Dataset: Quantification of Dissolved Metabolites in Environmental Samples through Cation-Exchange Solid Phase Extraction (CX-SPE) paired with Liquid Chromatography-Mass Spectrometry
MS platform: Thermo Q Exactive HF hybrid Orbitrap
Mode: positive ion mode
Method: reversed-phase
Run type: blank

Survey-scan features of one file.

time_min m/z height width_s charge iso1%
4.63 166.123 1.0e5 4 - -
4.63 328.100 7.8e4 3 - -
4.64 102.533 2.2e5 10 - -
4.64 190.050 8.0e4 3 - -
4.64 157.122 1.1e5 4 - -
4.64 124.112 1.0e5 4 - -
4.65 169.134 7.2e4 4 - -
4.66 278.212 6.0e4 5 - -
4.67 139.112 1.4e5 4 - -
4.67 182.129 1.0e5 4 - -
4.67 174.995 7.9e4 91 - -
4.67 188.564 4.4e5 7 - -
4.68 244.100 1.6e5 3 - -
4.68 370.067 7.0e4 54 - -
4.68 306.116 8.7e4 3 - -
4.69 161.060 2.3e5 4 1 12
4.69 276.913 7.9e4 50 - -
4.69 163.039 6.0e4 4 - -
4.70 150.091 9.4e4 7 - -
4.70 298.144 6.0e4 4 - -
4.70 183.989 5.8e4 7 - -
4.71 197.117 8.1e4 4 - -
4.71 186.019 7.4e4 372 - -
4.71 269.092 6.0e4 3 - -
4.72 134.071 8.3e4 3 - -
4.72 195.100 6.3e4 5 - -
4.74 149.060 2.3e5 4 - -
4.74 164.060 1.3e5 3 - -
4.74 121.029 1.8e5 3 - -
4.74 138.055 9.7e4 17 - -
4.74 173.117 8.6e4 4 - -
4.74 350.082 6.9e4 3 - -
4.75 109.102 2.2e5 4 - -
4.75 344.244 1.4e5 3 - -
4.75 198.055 7.5e4 4 - -
4.77 190.050 2.5e5 3 1 14
4.77 148.076 2.1e5 5 - -
4.77 155.107 1.6e5 7 - -
4.78 165.055 7.9e4 6 - -
4.78 166.080 1.4e5 3 1 15
4.80 183.989 7.4e4 15 - -
4.80 564.360 6.7e4 15 - -
4.80 198.149 6.4e4 4 - -
4.80 242.118 6.3e4 5 - -
4.81 216.160 3.0e5 3 1 13
4.81 139.112 1.2e5 4 - -
4.81 196.550 6.4e4 12 - -
4.81 161.060 2.1e5 4 - -
4.81 157.122 1.0e5 8 - -
4.81 214.180 9.3e4 16 - -
4.81 162.091 6.2e4 8 - -
4.82 342.080 2.3e5 2 1 19
4.82 123.117 1.9e5 15 - -
4.82 134.071 8.6e4 4 - -
4.83 163.075 2.0e5 6 - -
4.83 206.081 1.4e5 4 - -
4.83 350.083 1.3e5 3 1 24
4.83 138.995 8.5e4 87 - -
4.84 91.055 1.4e5 21 - -
4.84 107.086 3.5e5 15 1 9
4.84 102.533 2.2e5 8 - -
4.85 145.065 8.0e4 8 - -
4.85 153.128 6.4e4 7 - -
4.85 214.050 9.1e4 3 - -
4.85 147.044 8.6e4 4 - -
4.86 134.090 2.4e5 1 - -
4.87 190.050 1.2e5 4 - -
4.87 578.339 7.4e4 2 - -
4.87 191.104 1.4e5 11 - -
4.89 307.088 9.1e4 4 - -
4.90 301.102 3.6e5 4 - -
4.90 266.061 1.4e5 4 - -
4.90 183.115 1.3e5 3 - -
4.90 143.066 1.1e5 4 - -
4.90 300.096 9.3e4 4 - -
4.90 221.092 7.3e4 2 - -
4.90 122.089 4.3e5 4 - -
4.90 172.070 2.4e5 4 2 32
4.90 440.171 2.2e5 3 1 45
4.90 296.052 1.8e5 5 - -
4.90 148.552 1.5e5 3 - -
4.90 152.071 1.2e5 4 - -
4.90 292.092 9.2e4 4 - -
4.90 152.098 8.7e4 3 - -
4.90 159.041 8.6e4 4 - -
4.90 140.107 7.7e4 7 - -
4.90 175.117 6.8e4 3 - -
4.90 140.050 5.9e4 3 - -
4.91 200.076 2.3e5 2 - -
4.91 317.075 1.6e5 4 - -
4.91 281.027 7.1e4 3 - -
4.91 283.065 6.9e4 4 - -
4.91 333.119 6.8e4 4 - -
4.91 186.149 6.1e4 17 - -
4.91 139.547 3.1e5 4 - -
4.91 220.589 2.1e5 3 - -
4.91 163.579 1.7e5 4 - -
4.91 399.144 1.7e5 3 1 40
4.91 137.112 1.3e5 3 - -
4.91 153.051 7.8e4 3 - -
